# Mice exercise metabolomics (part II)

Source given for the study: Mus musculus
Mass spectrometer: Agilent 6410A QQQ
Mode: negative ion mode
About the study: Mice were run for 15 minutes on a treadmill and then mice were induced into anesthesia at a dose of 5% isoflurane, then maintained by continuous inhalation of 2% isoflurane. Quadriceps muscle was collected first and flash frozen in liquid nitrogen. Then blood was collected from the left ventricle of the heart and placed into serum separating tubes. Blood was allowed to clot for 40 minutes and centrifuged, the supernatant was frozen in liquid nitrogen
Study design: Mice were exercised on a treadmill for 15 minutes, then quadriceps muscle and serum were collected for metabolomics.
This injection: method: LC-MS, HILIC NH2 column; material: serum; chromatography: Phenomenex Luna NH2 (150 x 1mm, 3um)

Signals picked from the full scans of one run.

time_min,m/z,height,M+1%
34.51,199.174,8.7e2,-
34.51,265.154,7.9e2,-
34.51,250.983,6.6e2,-
34.52,195.036,8.3e2,-
34.54,1033.988,7.2e2,-
34.54,284.270,7.2e2,-
34.56,339.036,1.3e3,25
34.56,141.020,9.4e2,-
34.56,806.986,8.1e2,-
34.57,194.908,1.4e3,-
34.57,232.999,9.9e2,-
34.57,209.069,9.9e2,-
34.57,180.994,8.0e2,-
34.61,325.023,1.3e3,-
34.66,177.046,9.1e2,-
34.69,331.107,8.0e2,-
34.69,694.952,6.5e2,-
34.71,327.018,9.5e2,-
34.72,195.812,1.9e3,-
34.72,121.033,9.7e2,-
34.74,162.839,8.4e2,-
34.76,339.033,1.4e3,-
34.76,280.988,7.3e2,-
34.77,312.911,1.8e3,-
34.79,316.064,8.3e2,-
34.82,171.138,1.5e3,-
34.82,211.068,6.7e2,-
34.87,330.918,1.4e3,-
34.89,194.906,1.7e3,-
34.91,280.984,7.8e2,-
34.91,195.040,6.6e2,-
